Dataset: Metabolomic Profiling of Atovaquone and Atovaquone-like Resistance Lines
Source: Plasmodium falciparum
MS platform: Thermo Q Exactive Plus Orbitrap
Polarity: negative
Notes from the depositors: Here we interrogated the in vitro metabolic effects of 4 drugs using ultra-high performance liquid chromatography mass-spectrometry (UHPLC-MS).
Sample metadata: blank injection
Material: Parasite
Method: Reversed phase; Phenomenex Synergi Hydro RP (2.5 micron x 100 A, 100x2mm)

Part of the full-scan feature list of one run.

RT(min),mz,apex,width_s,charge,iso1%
15.85,269.137,7.3e4,10,1,18
15.85,399.095,7.2e4,13,1,17
15.85,517.270,7.1e4,5,1,28
15.85,258.139,6.5e4,10,1,13
15.87,445.365,1.2e5,26,1,26
15.88,265.127,3.7e5,19,1,9
15.88,404.266,1.4e5,15,-,-
15.88,372.240,7.7e4,14,-,-
15.88,513.428,7.3e4,10,1,29
15.89,264.131,1.7e5,19,-,-
15.89,411.285,6.2e4,10,1,20
15.90,420.297,1.3e5,17,1,22
15.90,301.214,1.1e5,14,1,17
15.90,413.339,6.0e4,16,-,-
15.91,389.303,1.5e5,11,1,23
15.91,459.344,6.4e4,39,-,-
15.91,339.266,6.3e4,8,1,18
15.92,299.234,1.9e5,25,1,16
15.92,311.196,9.2e4,19,1,15
15.94,427.391,6.5e4,10,1,24
15.95,432.261,7.3e4,8,1,24
15.97,256.228,2.8e5,10,1,17
15.98,417.334,1.1e5,18,1,24
16.01,456.297,9.8e4,9,1,31
16.02,339.145,2.0e5,7,1,21
16.03,446.349,1.5e5,9,1,24
16.03,296.186,6.8e4,21,1,19
16.04,335.217,6.9e4,20,-,-
16.04,542.418,5.4e4,8,1,36
16.06,392.264,1.6e5,11,1,15
16.07,391.268,7.8e4,12,-,-
16.08,406.281,3.3e5,10,1,21
16.08,393.290,2.7e5,16,1,21
16.08,531.402,1.4e5,7,1,29
16.08,403.318,1.1e5,16,1,23
16.08,255.085,1.0e5,8,1,12
16.08,266.213,9.6e4,9,1,16
16.08,402.250,8.1e4,25,-,-
16.08,644.559,8.0e4,8,1,38
16.08,420.261,6.3e4,7,1,21
16.09,501.428,8.2e4,10,1,29
16.09,461.360,7.0e4,15,1,27
16.09,279.107,6.3e4,8,-,-
16.11,401.339,2.8e5,16,1,24
16.12,345.276,3.8e5,16,1,21
16.12,285.255,3.5e5,14,1,17
16.12,331.261,6.5e4,14,-,-
16.13,274.203,1.6e5,12,1,16
16.14,315.229,6.8e4,16,1,17
16.14,300.182,6.0e4,20,1,15
16.14,355.297,5.7e4,19,1,22
16.15,387.287,1.9e5,11,1,21
16.16,512.407,6.5e4,7,1,31
16.18,308.235,5.6e4,9,-,-
16.19,273.182,6.1e4,21,-,-
16.19,306.154,5.9e4,9,-,-
16.19,268.192,5.7e4,11,1,17
16.19,282.133,5.4e4,8,-,-
16.20,287.198,3.0e5,24,1,15
16.20,270.244,1.7e5,9,1,17
16.20,419.277,8.7e4,12,-,-
16.21,355.140,2.4e5,13,1,18
16.23,282.172,8.4e4,11,1,16
16.24,259.166,3.2e5,13,1,14
16.27,290.198,1.2e5,46,1,15
16.28,339.145,1.8e5,7,1,17
16.28,570.449,1.8e5,9,1,34
16.28,413.266,5.5e4,9,-,-
16.30,372.240,2.5e5,8,1,19
16.30,472.303,1.9e5,7,1,23
16.30,440.314,1.6e5,9,1,23
16.30,370.119,1.2e5,9,1,16
16.30,427.282,1.0e5,8,1,24
16.30,459.308,9.6e4,8,1,24
16.30,443.313,9.0e4,9,1,28
16.30,498.392,6.0e4,8,1,30
16.30,473.324,5.4e4,11,1,32
16.31,317.158,4.1e5,9,1,8
16.31,441.298,2.2e5,10,1,24
16.31,429.297,1.6e5,7,1,24
16.31,447.248,1.6e5,6,1,23
16.31,376.136,9.9e4,9,1,17
16.31,371.256,9.7e4,10,1,21
16.31,274.147,7.3e4,8,-,-
16.31,280.117,6.7e4,9,-,-
16.31,552.439,6.1e4,9,1,32
16.31,308.117,6.1e4,9,-,-
16.31,394.222,6.0e4,9,1,20
16.32,455.313,8.4e4,9,1,28
16.33,254.140,1.8e5,9,1,14
16.33,455.277,5.6e4,8,1,23
16.36,479.313,6.3e4,9,1,26
16.37,253.156,5.4e4,15,-,-
16.38,302.161,6.0e4,16,-,-
16.39,302.197,2.2e5,19,1,16
16.39,457.293,7.4e4,12,1,24
16.39,275.187,5.3e4,18,-,-
16.40,383.292,7.0e4,25,-,-
16.41,528.439,6.6e4,9,1,30
16.46,545.417,9.2e4,20,1,29
16.49,324.255,2.6e5,9,1,21
16.49,278.176,1.4e5,10,1,19
16.51,260.187,1.5e5,13,1,16
16.53,341.161,6.8e4,15,1,19
16.53,401.266,6.1e4,8,1,20
16.54,301.177,6.0e4,13,1,17
16.55,355.140,2.4e5,9,1,20
16.55,391.267,8.2e4,6,1,12
16.56,401.339,2.8e5,12,-,-
16.56,392.264,1.8e5,7,1,16
16.58,542.417,1.3e5,11,1,34
16.59,339.145,1.4e5,15,1,19
16.60,364.268,5.7e4,21,1,23
16.60,587.501,5.4e4,8,1,32
16.61,445.365,1.9e5,8,1,25
16.61,373.307,1.8e5,13,1,19
16.61,268.192,1.4e5,9,1,16
16.61,250.181,1.3e5,9,1,17
16.61,368.242,1.2e5,9,1,17
16.61,541.422,8.6e4,10,-,-
16.61,404.286,8.5e4,22,-,-
16.61,362.272,7.9e4,13,-,-
16.61,527.407,5.5e4,10,1,28
16.62,382.258,3.9e5,10,1,19
16.62,371.171,1.2e5,8,1,19
16.63,460.365,1.1e5,22,1,26
16.63,502.391,7.3e4,8,-,-
16.63,623.498,6.5e4,8,1,37
16.64,503.388,3.0e5,8,1,26
16.64,318.229,6.6e4,22,1,21
16.65,602.520,1.7e5,8,-,-
16.66,284.187,3.8e5,9,1,17
16.66,544.433,2.8e5,9,1,31
16.66,314.270,9.0e4,10,1,22
16.66,328.213,7.4e4,14,-,-
16.66,300.306,5.8e4,8,1,18
16.67,303.192,2.3e5,12,1,15
16.68,640.564,6.3e4,13,1,37
16.70,515.407,1.3e5,10,1,33
16.70,285.182,9.1e4,11,1,17
16.71,573.429,8.7e4,8,1,32
16.72,487.303,5.5e4,7,1,28
16.73,258.135,4.0e5,10,1,12
16.73,316.213,4.0e5,14,1,19
16.73,387.287,1.9e5,12,1,24
16.73,342.229,1.2e5,12,1,18
16.73,332.208,8.5e4,16,-,-
16.74,388.271,3.5e5,12,1,22
16.74,264.137,2.8e5,12,1,13
16.74,374.255,6.0e4,18,1,25
16.75,252.197,1.5e5,10,1,16
16.75,443.349,1.3e5,16,-,-
16.76,457.329,1.7e5,8,1,24
16.76,397.307,1.4e5,11,1,24
16.80,334.185,5.8e4,12,-,-
16.81,513.391,1.5e5,9,1,29
16.82,390.248,1.5e5,10,1,17
16.82,355.261,1.1e5,39,-,-
16.83,330.265,8.8e4,14,-,-
16.83,389.252,7.1e4,9,-,-
16.84,272.251,6.3e4,10,-,-
16.85,331.265,9.9e4,14,-,-
16.85,375.272,9.4e4,13,-,-
16.88,352.247,2.8e5,15,1,20
16.88,376.269,2.0e5,13,-,-
16.88,270.135,8.4e4,16,1,14
16.88,423.323,5.8e4,9,1,25
16.88,366.232,5.7e4,15,-,-
16.89,299.271,3.0e5,11,1,18
16.89,258.171,2.1e5,9,1,14
16.89,483.417,1.4e5,6,1,30
16.89,305.023,8.2e4,63,-,-
16.89,513.427,7.2e4,8,1,29
16.89,372.276,7.1e4,8,1,23
16.89,251.051,6.7e4,62,-,-
16.89,327.038,6.0e4,72,-,-
16.90,300.219,1.0e5,10,1,17
16.94,270.208,2.2e5,10,1,19
16.95,271.240,9.0e4,13,1,18
16.96,425.302,3.2e5,8,1,24
16.96,440.313,9.6e4,8,1,27
16.96,331.261,7.0e4,18,-,-
16.96,371.172,5.7e4,10,-,-
16.98,420.287,1.7e5,7,1,25
16.98,457.292,8.1e4,9,1,30
16.98,456.308,6.8e4,9,1,29
16.98,415.263,6.6e4,9,1,34
16.98,512.407,6.6e4,9,1,39
16.98,265.106,6.3e4,8,-,-
16.98,334.149,5.7e4,9,-,-
16.98,314.270,5.3e4,11,-,-
17.00,317.158,4.0e5,9,1,8
17.00,447.248,3.3e5,6,1,22
17.00,371.255,3.0e5,8,1,21
17.00,566.418,1.6e5,6,1,31
17.00,376.136,1.5e5,9,1,18
17.00,372.240,1.4e5,9,1,23
17.00,370.119,1.3e5,8,1,17
17.00,280.117,8.9e4,9,1,14
17.00,469.292,6.1e4,8,-,-
